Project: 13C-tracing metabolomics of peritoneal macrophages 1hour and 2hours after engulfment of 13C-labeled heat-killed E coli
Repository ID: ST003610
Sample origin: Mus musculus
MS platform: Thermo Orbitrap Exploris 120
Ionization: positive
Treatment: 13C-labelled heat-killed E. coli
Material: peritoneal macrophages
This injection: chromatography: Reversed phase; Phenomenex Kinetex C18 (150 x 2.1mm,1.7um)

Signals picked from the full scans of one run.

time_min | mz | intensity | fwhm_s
0.60 | 222.868 | 3.4e5 | 1
0.60 | 185.990 | 3.3e5 | 1
0.60 | 304.826 | 2.9e5 | 1
0.60 | 207.972 | 2.7e5 | 1
0.60 | 210.888 | 2.6e5 | 1
0.60 | 239.106 | 2.5e5 | 1
0.60 | 112.896 | 9.3e4 | 1
0.61 | 138.907 | 1.3e6 | 2
0.61 | 224.886 | 1.2e6 | 2
0.61 | 180.904 | 1.1e6 | 3
0.61 | 140.904 | 9.4e5 | 2
0.61 | 148.004 | 8.0e5 | 2
0.61 | 258.865 | 7.2e5 | 2
0.61 | 184.073 | 5.9e5 | 1
0.61 | 260.862 | 4.5e5 | 2
0.61 | 458.765 | 3.0e5 | 2
0.61 | 460.762 | 2.8e5 | 2
0.61 | 376.780 | 2.7e5 | 2
0.61 | 518.721 | 2.6e5 | 2
0.61 | 434.738 | 2.5e5 | 2
0.61 | 164.128 | 2.4e5 | 1
0.61 | 227.944 | 2.3e5 | 1
0.61 | 178.009 | 2.2e5 | 1
0.61 | 480.747 | 2.1e5 | 2
0.61 | 576.679 | 2.1e5 | 2
0.61 | 374.783 | 1.9e5 | 2
0.61 | 87.081 | 1.9e5 | 4
0.61 | 516.723 | 1.8e5 | 2
0.61 | 287.900 | 1.5e5 | 1
0.61 | 142.026 | 1.3e5 | 6
0.61 | 574.682 | 1.3e5 | 2
0.61 | 578.676 | 1.2e5 | 2
0.61 | 520.718 | 1.1e5 | 2
0.61 | 274.839 | 1.1e5 | 2
0.61 | 462.759 | 9.5e4 | 2
0.61 | 199.991 | 8.8e4 | 1
0.61 | 634.638 | 8.5e4 | 2
0.61 | 636.635 | 7.5e4 | 2
0.61 | 660.662 | 7.5e4 | 2
0.61 | 542.700 | 7.1e4 | 2
0.61 | 716.576 | 6.8e4 | 2
0.61 | 369.885 | 6.1e4 | 1
0.61 | 171.982 | 6.1e4 | 1
0.61 | 534.695 | 5.3e4 | 2
0.61 | 452.709 | 4.7e4 | 1
0.61 | 342.847 | 1.0e6 | 3
0.61 | 126.022 | 6.2e5 | 1
0.61 | 400.806 | 4.3e5 | 2
0.61 | 344.845 | 3.4e5 | 3
0.61 | 402.803 | 3.1e5 | 2
0.61 | 289.945 | 2.6e5 | 2
0.61 | 438.780 | 1.8e5 | 2
0.61 | 121.065 | 1.5e5 | 65
0.61 | 200.907 | 1.4e5 | 2
0.61 | 347.903 | 1.3e5 | 1
0.61 | 364.829 | 1.1e5 | 2
0.61 | 494.742 | 1.1e5 | 2
0.61 | 186.131 | 9.3e4 | 4
0.61 | 114.074 | 9.1e4 | 3
0.61 | 80.049 | 9.0e4 | 3
0.61 | 336.840 | 9.0e4 | 3
0.61 | 580.721 | 8.5e4 | 2
0.61 | 297.968 | 7.3e4 | 1
0.61 | 360.819 | 6.9e4 | 2
0.61 | 544.744 | 5.6e4 | 2
0.61 | 333.965 | 5.6e4 | 2
0.61 | 692.597 | 5.1e4 | 1
0.61 | 524.807 | 4.9e4 | 5
0.61 | 82.065 | 4.7e4 | 3
0.61 | 556.676 | 4.6e4 | 1
0.62 | 284.889 | 8.2e5 | 3
0.62 | 382.866 | 4.7e5 | 5
0.62 | 148.060 | 2.6e5 | 3
0.62 | 192.024 | 1.4e5 | 1
0.62 | 578.724 | 9.9e4 | 1
0.62 | 214.006 | 9.8e4 | 1
0.62 | 520.765 | 9.6e4 | 3
0.62 | 542.747 | 7.8e4 | 2
0.62 | 271.965 | 7.3e4 | 1
0.62 | 718.620 | 7.1e4 | 2
0.62 | 380.821 | 7.1e4 | 2
0.62 | 638.679 | 7.0e4 | 2
0.62 | 306.871 | 6.8e4 | 2
0.62 | 498.736 | 6.5e4 | 2
0.62 | 311.983 | 6.3e4 | 1
0.62 | 409.903 | 6.2e4 | 3
0.62 | 440.824 | 6.1e4 | 4
0.62 | 248.197 | 8.8e5 | 1
0.62 | 320.866 | 7.2e5 | 3
0.62 | 404.848 | 3.2e5 | 3
0.62 | 322.863 | 2.6e5 | 3
0.62 | 278.881 | 2.1e5 | 5
0.62 | 436.783 | 1.9e5 | 2
0.62 | 358.821 | 1.5e5 | 2
0.62 | 496.739 | 1.2e5 | 2
0.62 | 378.824 | 1.0e5 | 3
0.62 | 498.783 | 9.3e4 | 2
0.62 | 187.144 | 9.0e4 | 2
0.62 | 416.780 | 8.8e4 | 2
0.62 | 205.068 | 7.9e4 | 2
